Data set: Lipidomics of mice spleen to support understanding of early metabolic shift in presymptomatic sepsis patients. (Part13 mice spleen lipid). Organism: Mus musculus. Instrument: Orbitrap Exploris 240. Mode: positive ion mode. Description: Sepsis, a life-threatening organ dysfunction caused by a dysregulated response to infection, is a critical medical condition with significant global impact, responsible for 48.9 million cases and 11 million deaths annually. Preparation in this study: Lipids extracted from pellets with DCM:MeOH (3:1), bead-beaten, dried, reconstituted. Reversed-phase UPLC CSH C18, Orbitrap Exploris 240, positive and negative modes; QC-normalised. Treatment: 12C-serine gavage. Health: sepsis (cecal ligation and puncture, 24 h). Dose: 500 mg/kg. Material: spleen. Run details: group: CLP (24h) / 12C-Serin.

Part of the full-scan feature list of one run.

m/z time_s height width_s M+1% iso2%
1224.334 829 2.8e5 7 72 -
642.580 829 1.7e6 4 39 -
868.680 829 1.3e6 7 67 25
774.602 829 6.9e5 6 62 -
627.533 829 3.2e5 3 - -
605.551 829 2.3e5 3 - -
620.598 830 2.4e6 4 40 10
594.582 830 2.3e6 4 45 11
616.564 830 1.5e6 4 40 -
576.572 830 9.3e5 4 38 -
667.671 830 8.6e5 4 41 -
602.588 830 8.0e5 4 44 -
693.687 830 7.7e5 4 49 -
1372.160 830 5.7e5 3 - -
1428.227 830 5.0e5 3 73 59
696.239 830 3.5e5 3 - -
1427.228 830 3.2e5 3 - -
1371.164 830 3.1e5 3 - -
632.538 830 2.6e5 3 - -
1345.240 830 2.4e5 14 - -
1197.138 830 2.2e5 5 103 -
1264.206 831 2.1e6 4 122 108
1278.222 831 1.9e6 3 120 -
722.528 831 1.8e6 36 66 -
1204.239 831 1.2e6 5 107 92
1218.255 831 1.1e6 5 97 -
1142.221 831 9.0e5 4 104 100
1257.107 831 6.5e5 3 114 -
1103.317 831 5.0e5 3 107 -
1039.250 831 3.9e5 4 84 79
628.551 831 3.7e5 5 56 -
1263.193 831 3.3e5 7 - -
1199.139 831 2.8e5 4 - -
848.638 831 1.9e6 4 61 29
792.670 831 1.3e6 4 59 -
869.755 831 8.0e5 3 44 -
800.617 831 5.7e5 5 63 -
883.771 831 5.5e5 3 61 -
837.680 831 5.0e5 4 66 -
1159.362 831 4.9e5 5 86 -
855.741 831 4.6e5 3 66 -
684.203 831 4.3e5 15 - -
610.625 831 4.1e5 16 46 -
900.651 831 4.0e5 3 69 -
1322.324 831 3.2e5 5 102 -
659.503 831 2.9e5 7 - -
894.634 831 2.8e5 3 - -
950.202 831 2.3e5 5 - -
696.650 831 2.3e5 13 - -
470.369 831 2.2e5 13 - -
616.463 831 2.1e5 15 - -
638.572 832 6.1e5 4 51 -
1445.383 833 9.8e5 4 118 99
789.684 833 9.3e5 5 52 -
1444.382 833 6.8e5 3 - -
1068.238 833 5.5e5 3 - -
1270.261 833 4.4e5 6 70 -
822.623 833 4.3e5 3 - -
756.635 833 2.9e5 5 - -
843.739 833 2.2e5 3 - -
1083.256 833 2.1e6 3 96 62
1082.255 833 1.9e6 4 - -
1054.223 833 6.5e5 4 96 99
1069.241 833 6.4e5 3 88 43
1285.276 833 4.6e5 16 116 -
766.655 833 4.2e5 3 51 -
950.801 833 3.6e5 5 - -
698.255 834 2.0e6 4 - -
699.256 834 1.5e6 4 64 28
691.672 834 5.5e5 3 - -
1342.335 834 4.1e5 8 - -
1326.318 834 2.5e5 7 - -
684.570 835 2.2e6 4 43 -
705.688 835 1.6e6 3 - -
808.619 835 9.4e5 3 - -
827.701 835 8.4e5 5 82 -
620.598 835 1.6e6 5 49 -
1116.324 835 1.1e6 11 80 62
642.580 835 9.8e5 4 - -
572.437 835 2.6e5 28 - -
1223.201 836 2.1e6 3 119 -
299.062 836 1.6e6 5 - -
1185.308 836 1.1e6 3 - -
1102.318 836 1.0e6 4 90 78
1446.258 836 9.4e5 10 82 -
665.461 836 7.2e5 8 - -
1157.182 836 6.3e5 5 - -
429.089 836 4.1e5 4 - -
610.184 836 4.0e5 24 - -
1241.273 837 2.7e6 3 116 -
1116.245 837 2.5e6 4 - -
1174.304 837 2.2e6 3 59 87
203.086 837 2.1e6 3 - -
1186.307 837 2.0e6 3 88 -
1172.305 837 1.9e6 4 95 -
1247.357 837 1.8e6 4 - -
355.070 837 1.7e6 5 - -
359.028 837 1.6e6 5 - -
285.009 837 1.4e6 3 - -
1367.259 837 1.3e6 5 80 76
1178.296 837 1.3e6 5 50 -
1310.195 837 1.1e6 4 123 -
1206.327 837 9.4e5 3 94 -
1234.359 837 8.3e5 3 116 -
1162.282 837 8.1e5 5 111 93
305.591 837 7.8e5 3 - -
305.342 837 7.5e5 3 - -
1140.207 837 7.1e5 6 - -
227.451 837 6.3e5 4 - -
440.358 837 5.1e5 5 - -
1141.208 837 8.2e5 5 - -
565.567 837 6.8e5 53 - -
1287.272 837 6.7e5 14 - -
526.432 837 4.4e5 25 - -
751.561 837 4.4e5 27 - -
445.120 837 3.7e5 6 - -
570.458 837 3.2e5 31 - -
297.082 837 2.9e5 113 - -
1382.290 838 1.7e6 9 - -
288.922 838 7.6e5 20 - -
828.650 839 2.2e6 3 49 22
1443.256 839 1.4e6 10 - -
685.436 839 1.3e6 33 54 -
1445.256 839 1.2e6 9 - -
982.296 839 1.0e6 3 73 74
1081.362 839 1.0e6 3 - -
1085.377 839 9.6e5 3 - -
936.307 839 9.0e5 3 93 58
999.289 839 7.8e5 4 91 -
998.289 839 7.5e5 5 - -
1242.170 839 7.4e5 3 - -
1280.221 839 6.8e5 3 - -
1265.207 839 6.7e5 3 - -
1282.218 839 4.0e5 3 - -
1082.374 839 1.7e6 3 89 -
1112.340 839 1.2e6 3 104 103
833.606 839 1.0e6 3 - -
1298.235 839 7.3e5 3 - -
849.577 839 5.5e5 3 - -
1285.273 839 5.4e5 9 105 -
1264.207 839 5.3e5 3 - -
1342.336 839 5.0e5 5 71 -
701.528 839 3.9e5 3 - -
885.716 839 3.8e5 3 - -
1288.272 839 2.7e5 10 - -
646.578 839 2.6e5 3 - -
432.280 839 2.3e5 13 - -
564.644 840 1.7e6 4 43 -
1073.307 840 5.0e5 7 - -
1252.225 840 3.0e5 4 - -
1324.322 841 9.8e5 13 - -
701.409 841 5.9e5 33 - -
1326.320 841 5.8e5 7 - -
724.535 841 3.2e5 12 - -
668.621 841 2.3e5 9 - -
808.622 841 5.4e5 4 53 -
803.671 841 4.9e5 3 - -
966.316 841 3.7e5 5 88 95
744.242 841 3.7e5 3 - -
1308.297 841 3.2e5 5 101 -
682.487 841 3.2e5 12 - -
424.363 841 2.5e5 12 - -
1140.733 842 1.5e6 3 84 33
776.653 842 1.0e6 5 51 -
1116.337 842 9.7e5 8 84 82
1080.240 842 7.2e5 5 - -
1067.644 842 5.9e5 3 81 -
1197.140 842 5.2e5 6 118 -
1217.236 842 2.6e5 4 - -
1218.256 843 2.1e6 5 103 109
1102.318 843 1.1e6 5 98 79
1081.237 843 8.7e5 4 52 36
1097.217 843 6.9e5 4 61 52
1095.217 843 6.1e5 5 100 -
1203.224 843 5.7e5 4 - -
1079.235 843 4.8e5 4 - -
1202.227 843 4.6e5 4 - -
1039.250 843 3.4e5 3 65 78
622.614 843 3.0e5 3 - -
652.672 843 2.2e5 3 - -
812.697 843 5.0e5 3 - -
1159.184 843 3.8e5 3 100 109
1120.330 843 3.2e5 5 - -
596.599 843 2.4e5 3 - -
593.598 844 1.0e6 5 43 -
666.687 844 9.7e5 5 49 -
828.686 844 4.1e5 7 60 -
834.680 844 3.0e5 3 - -
615.581 844 2.8e5 5 - -
966.226 844 8.9e5 3 91 85
878.700 844 6.5e5 6 63 -
672.593 845 8.2e5 4 53 -
677.549 845 8.1e5 3 51 -
1000.290 845 5.3e5 3 - -
693.522 845 5.0e5 5 50 -
655.566 845 3.2e5 3 - -
760.666 845 2.2e5 3 - -
1140.217 846 3.0e5 5 - -
666.640 846 2.7e5 5 - -
653.549 846 1.1e6 4 45 -
